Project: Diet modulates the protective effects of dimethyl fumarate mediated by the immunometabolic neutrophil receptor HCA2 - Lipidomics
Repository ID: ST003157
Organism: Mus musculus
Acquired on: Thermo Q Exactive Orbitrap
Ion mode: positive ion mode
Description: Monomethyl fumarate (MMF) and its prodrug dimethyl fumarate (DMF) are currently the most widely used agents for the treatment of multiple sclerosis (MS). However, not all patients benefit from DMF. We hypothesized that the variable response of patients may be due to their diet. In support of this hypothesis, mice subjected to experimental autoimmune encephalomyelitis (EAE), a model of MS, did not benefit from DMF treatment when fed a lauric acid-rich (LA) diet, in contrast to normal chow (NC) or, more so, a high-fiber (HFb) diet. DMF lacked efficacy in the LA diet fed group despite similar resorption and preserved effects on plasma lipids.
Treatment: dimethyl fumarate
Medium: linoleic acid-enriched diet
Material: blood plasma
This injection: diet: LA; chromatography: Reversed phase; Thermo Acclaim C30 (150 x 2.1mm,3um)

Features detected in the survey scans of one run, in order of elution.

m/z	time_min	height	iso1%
827.703	15.76	8.4e6	55
789.686	15.76	4.8e6	48
849.685	15.76	2.0e6	-
832.665	15.76	1.9e6	55
784.625	15.76	1.6e6	46
593.600	15.76	1.5e6	39
808.624	15.76	9.7e5	40
811.666	15.76	9.7e5	46
992.764	15.76	6.8e5	63
972.745	15.76	6.4e5	65
810.687	15.76	5.0e5	-
917.673	15.76	4.8e5	54
752.621	15.76	4.7e5	64
1014.746	15.76	4.0e5	60
643.605	15.76	3.9e5	44
756.616	15.76	3.7e5	51
806.607	15.76	3.4e5	48
828.589	15.76	2.7e5	36
879.657	15.76	2.2e5	33
985.660	15.76	2.1e5	-
946.729	15.76	1.8e5	-
656.597	15.80	1.4e6	44
834.679	15.80	9.4e5	-
792.671	15.80	5.6e5	67
616.605	15.80	5.4e5	49
634.615	15.80	3.7e5	43
630.620	15.80	3.6e5	-
796.668	15.80	3.6e5	48
650.646	15.80	3.5e5	48
593.456	15.80	2.8e5	39
618.528	15.80	2.4e5	49
841.718	15.85	6.3e5	43
596.545	15.85	2.5e5	44
662.607	15.88	3.2e6	42
640.625	15.88	2.8e6	44
669.544	15.88	8.5e5	46
619.603	15.88	4.8e5	47
622.614	15.88	4.7e5	50
664.588	15.88	2.0e5	-
874.667	15.93	6.9e5	55
879.704	15.93	4.7e5	21
733.596	15.93	2.4e5	-
670.612	15.93	2.0e5	-
833.710	15.98	3.3e6	51
684.650	15.98	2.3e6	41
1624.344	15.98	2.2e6	106
846.705	15.98	1.7e6	55
746.607	15.98	1.7e6	44
839.639	15.98	1.2e6	63
782.607	15.98	1.1e6	55
855.693	15.98	1.1e6	-
881.625	15.98	8.2e5	38
1463.284	15.98	8.1e5	78
804.649	15.98	7.9e5	48
905.670	15.98	7.5e5	48
824.168	15.98	6.7e5	-
630.580	15.98	6.4e5	30
821.667	15.98	6.4e5	-
1602.360	15.98	6.3e5	97
902.701	15.98	6.1e5	59
836.615	15.98	6.1e5	56
808.662	15.98	6.0e5	-
780.672	15.98	5.9e5	57
1670.366	15.98	5.8e5	-
856.681	15.98	5.6e5	-
1163.605	15.98	5.5e5	68
835.605	15.98	4.7e5	-
768.589	15.98	4.3e5	58
1109.634	15.98	4.3e5	62
705.502	15.98	3.5e5	-
624.629	15.98	3.3e5	-
786.680	15.98	3.2e5	-
590.588	15.98	3.0e5	48
1017.600	15.98	2.9e5	68
892.154	15.98	2.6e5	-
826.630	15.98	2.4e5	-
860.733	15.98	2.3e5	59
1085.587	15.98	2.3e5	68
936.673	15.98	2.2e5	-
924.683	15.98	2.2e5	-
1637.351	15.98	2.2e5	-
1153.575	15.98	2.1e5	-
923.680	15.98	2.0e5	-
804.589	15.98	1.8e5	-
891.654	16.03	7.9e6	51
959.642	16.03	2.5e6	48
1027.630	16.03	1.7e6	55
830.663	16.03	1.1e6	55
1095.618	16.03	9.7e5	65
908.644	16.03	7.4e5	48
801.625	16.03	6.4e5	65
764.593	16.03	5.6e5	40
964.737	16.03	5.0e5	52
973.657	16.03	4.6e5	57
1224.007	16.03	4.3e5	172
1041.645	16.03	4.2e5	71
949.612	16.03	4.1e5	43
1231.594	16.03	3.0e5	67
1692.332	16.03	2.9e5	88
976.631	16.03	2.8e5	59
996.739	16.03	2.7e5	-
858.163	16.03	2.6e5	-
1177.623	16.03	2.6e5	65
1258.001	16.03	2.4e5	176
849.652	16.03	2.3e5	-
1044.618	16.03	2.3e5	55
806.689	16.03	2.3e5	-
771.613	16.03	2.2e5	-
923.591	16.03	2.2e5	47
797.629	16.03	2.1e5	-
1112.606	16.03	1.8e5	64
517.462	16.06	3.6e5	-
852.645	16.06	2.7e5	54
846.675	16.09	2.6e5	-
829.267	16.11	3.5e5	81
1621.343	16.19	4.2e5	87
737.569	16.22	1.4e6	50
876.683	16.22	8.5e5	57
810.637	16.22	8.2e5	47
888.650	16.22	6.3e5	59
798.681	16.24	1.0e7	50
618.618	16.24	4.8e6	45
852.686	16.24	3.6e6	57
784.620	16.24	2.9e6	53
668.653	16.24	2.4e6	47
671.558	16.24	2.3e6	49
1310.104	16.24	2.3e6	81
1258.076	16.24	1.5e6	90
732.614	16.24	1.2e6	51
666.602	16.24	1.1e6	36
619.526	16.24	9.0e5	-
600.607	16.24	7.3e5	46
806.602	16.24	6.9e5	43
579.533	16.24	4.0e5	-
651.646	16.24	3.7e5	-
616.602	16.24	3.6e5	-
636.629	16.24	3.4e5	47
828.585	16.24	3.3e5	52
830.706	16.29	3.0e6	46
828.680	16.29	3.0e6	61
1459.209	16.29	2.5e6	97
758.604	16.29	2.4e6	47
631.564	16.29	1.3e6	49
834.635	16.29	7.2e5	-
643.603	16.29	6.3e5	61
1001.471	16.29	4.0e5	-
812.695	16.29	3.2e5	-
1492.235	16.29	3.0e5	-
802.568	16.29	2.3e5	-
727.621	16.29	2.2e5	-
1316.056	16.34	5.4e6	85
1284.090	16.34	3.1e6	84
729.523	16.34	2.9e6	46
684.610	16.34	2.8e6	41
697.606	16.34	2.4e6	-
698.602	16.34	2.1e6	41
645.543	16.34	1.4e6	47
605.548	16.34	1.4e6	50
640.585	16.34	1.2e6	35
1300.925	16.34	9.7e5	127
865.498	16.34	9.2e5	61
797.509	16.34	9.1e5	48
719.495	16.34	7.5e5	-
880.675	16.34	6.8e5	87
746.512	16.34	6.7e5	48
325.017	16.34	6.6e5	-
933.487	16.34	6.2e5	51
1300.292	16.34	5.5e5	-
1302.250	16.34	5.4e5	-
325.267	16.34	5.2e5	-
664.455	16.34	4.1e5	-
780.589	16.34	4.0e5	-
712.644	16.34	3.9e5	-
947.501	16.34	3.4e5	-
900.680	16.34	3.4e5	69
743.538	16.34	3.4e5	-
721.495	16.34	3.0e5	-
699.633	16.34	3.0e5	-
855.470	16.34	2.5e5	-
666.636	16.34	2.5e5	-
1006.538	16.34	2.0e5	-
411.345	16.38	4.4e6	27
878.698	16.38	3.7e6	56
827.699	16.38	2.9e6	-
776.651	16.38	2.2e6	42
1242.078	16.38	7.0e5	80
894.693	16.38	6.7e5	54
786.633	16.38	6.0e5	-
603.531	16.38	4.6e5	-
849.682	16.38	4.4e5	-
998.755	16.38	3.4e5	58
685.552	16.38	2.2e5	-
1326.100	16.43	4.4e6	95
576.534	16.43	1.3e6	36
1216.064	16.43	1.2e6	82
980.277	16.43	1.1e6	84
808.620	16.43	1.1e6	65
577.516	16.43	8.4e5	30
1148.825	16.43	6.1e5	75
974.751	16.43	4.2e5	53
830.601	16.43	3.6e5	-
798.638	16.43	3.0e5	37
802.667	16.48	1.0e7	53
824.645	16.48	1.1e6	63
465.393	16.48	1.1e6	-
493.424	16.48	7.8e5	31
680.654	16.48	1.9e5	-
687.553	16.51	9.6e6	44
682.597	16.51	7.9e6	46
1318.233	16.51	5.3e6	91
1335.175	16.51	3.5e6	94
612.608	16.51	3.4e6	43
841.716	16.51	2.8e6	59
495.441	16.51	1.5e6	36
686.584	16.51	9.4e5	46
703.527	16.51	9.0e5	42
1197.846	16.51	7.5e5	83
707.678	16.51	5.6e5	48
863.697	16.51	4.8e5	61
706.681	16.51	4.2e5	-
1175.863	16.51	4.1e5	-
383.315	16.51	3.8e5	-
264.268	16.51	3.5e5	-
836.655	16.51	3.1e5	-
1022.756	16.51	2.1e5	-
760.621	16.55	3.9e6	45
749.548	16.55	3.1e6	54
803.701	16.55	2.1e6	57
744.593	16.55	1.5e6	58
727.566	16.55	1.4e6	57
850.668	16.55	1.3e6	57
619.602	16.55	1.3e6	41
521.457	16.55	1.2e6	40
856.677	16.55	1.0e6	53
782.604	16.55	8.8e5	47
810.682	16.55	7.3e5	50
804.586	16.55	6.4e5	45
1398.174	16.55	4.0e5	-
872.572	16.55	3.0e5	-
983.728	16.55	2.3e5	-
825.684	16.60	4.1e5	-
713.569	16.65	1.0e7	45
654.639	16.65	4.0e6	43
676.621	16.65	3.3e6	41
519.440	16.65	1.5e6	-
1361.191	16.65	9.5e5	-
729.543	16.65	9.1e5	48
636.628	16.65	5.8e5	32
1353.122	16.65	4.0e5	-
604.602	16.70	9.2e6	45
708.613	16.70	7.1e6	50
622.613	16.70	4.1e6	49
870.694	16.70	3.1e6	59
1491.315	16.70	1.4e6	102
854.697	16.70	1.3e6	51
586.591	16.70	1.2e6	47
810.639	16.70	9.2e5	51
491.409	16.70	8.9e5	-
918.695	16.70	8.1e5	-
874.667	16.70	6.5e5	45
1485.305	16.70	6.0e5	-
892.676	16.70	5.4e5	75
660.568	16.70	3.5e5	-
822.677	16.70	3.4e5	-
830.720	16.70	2.9e5	-
860.693	16.70	2.1e5	-
681.661	16.70	2.0e5	-
1652.374	16.74	7.1e6	104
1459.287	16.74	4.1e6	96
1630.391	16.74	2.1e6	108
818.663	16.74	2.0e6	54
838.183	16.74	1.4e6	-
1245.027	16.74	1.3e6	146
919.687	16.74	1.2e6	-
1720.358	16.74	9.7e5	94
778.608	16.74	9.7e5	41
1279.023	16.74	8.7e5	151
1528.262	16.74	8.0e5	108
987.674	16.74	6.6e5	57
1313.017	16.74	5.2e5	156
920.709	16.74	5.1e5	71
874.749	16.74	5.0e5	-
840.644	16.74	4.2e5	37
1024.771	16.74	4.2e5	-
937.606	16.74	4.1e5	-
915.622	16.74	4.1e5	-
982.606	16.74	4.1e5	-
1274.508	16.74	3.3e5	-
1347.009	16.74	3.2e5	189
696.631	16.74	2.2e5	-
847.727	16.74	2.2e5	-
899.651	16.74	1.8e5	-
973.657	16.80	4.0e6	48
1041.644	16.80	2.2e6	64
1109.632	16.80	1.6e6	52
853.654	16.80	1.4e6	58
895.639	16.80	1.1e6	49
866.660	16.80	1.0e6	47
922.659	16.80	8.7e5	64
963.627	16.80	6.9e5	48
1123.649	16.80	6.5e5	46
1055.660	16.80	6.2e5	69
872.176	16.80	6.2e5	-
906.172	16.80	4.7e5	-
1314.520	16.80	4.6e5	-
1191.636	16.80	4.5e5	47
974.159	16.80	4.2e5	-
1031.614	16.80	3.9e5	81
1099.603	16.80	3.7e5	45
1173.844	16.80	3.6e5	73
1058.632	16.80	3.2e5	53
940.167	16.80	2.8e5	111
1381.002	16.80	2.6e5	-
1194.605	16.80	2.5e5	-
1788.344	16.80	2.4e5	-
1007.649	16.80	2.3e5	-
1414.998	16.80	2.3e5	154
1153.846	16.80	2.2e5	-
967.640	16.80	2.0e5	81
1259.622	16.80	1.8e5	-
844.678	16.83	3.7e6	59
1177.620	16.83	8.7e5	60
998.756	16.83	5.6e5	65
1245.606	16.83	4.5e5	46
990.647	16.83	4.2e5	67
1048.795	16.83	3.7e5	73
830.687	16.83	3.5e5	-
904.715	16.83	3.3e5	-
934.647	16.83	2.4e5	75
1167.593	16.83	2.0e5	68
1126.622	16.83	2.0e5	-
1649.373	16.88	4.3e6	108
632.634	16.92	9.0e6	44
814.707	16.92	2.2e6	-
614.624	16.92	1.3e6	-
1648.376	16.92	1.1e6	-
902.665	16.92	1.1e6	46
850.654	16.92	1.0e6	-
1038.642	16.92	6.0e5	43
786.639	16.92	3.4e5	54
892.638	16.92	3.1e5	44
970.652	16.92	2.5e5	-
1174.617	16.92	2.4e5	-
844.722	16.92	2.0e5	-
1484.316	16.96	3.7e5	-
866.705	16.96	2.3e5	75
920.312	16.98	5.5e6	93
672.627	16.98	4.4e6	47
650.645	16.98	3.5e6	49
675.554	16.98	2.7e6	46
670.607	16.98	1.6e6	44
630.619	16.98	8.4e5	42
648.630	16.98	5.0e5	-
950.759	16.98	3.4e5	63
662.607	16.98	2.6e5	38
517.426	16.98	2.5e5	30
1325.191	16.98	2.3e5	82
453.394	16.98	2.3e5	-
691.530	16.98	2.1e5	43
894.696	17.02	3.9e6	61
739.586	17.02	2.0e6	52
916.678	17.02	5.5e5	58
734.631	17.05	1.3e6	52
755.559	17.05	2.5e5	65
863.700	17.05	2.4e5	53
789.602	17.08	4.8e6	53
784.647	17.08	3.9e6	54
841.718	17.08	1.1e6	51
805.577	17.08	8.4e5	-
1000.777	17.08	4.7e5	61
701.572	17.08	3.3e5	49
767.621	17.08	2.9e5	48
567.442	17.08	2.1e5	37
696.616	17.11	1.9e5	51
646.613	17.15	2.5e6	43
624.631	17.15	1.6e6	45
606.620	17.15	4.1e5	50
684.629	17.17	8.3e5	50
1055.302	17.17	7.7e5	101
1054.301	17.17	7.1e5	-
812.657	17.17	4.2e5	41
860.697	17.17	3.5e5	54
644.636	17.17	3.1e5	47
624.577	17.23	2.4e5	38
769.612	17.27	2.2e6	54
747.631	17.27	2.1e6	57
729.581	17.27	6.1e5	56
785.589	17.27	6.0e5	-
477.337	17.27	4.5e5	36
485.400	17.27	3.6e5	37
764.658	17.27	2.3e5	61
870.697	17.29	3.4e6	55
818.721	17.29	1.5e6	27
840.703	17.29	3.9e5	-
892.679	17.29	3.7e5	60
751.625	17.29	2.7e5	57
773.603	17.29	2.6e5	54
690.638	17.33	6.2e6	45
668.656	17.33	5.5e6	48
650.646	17.33	9.1e5	45
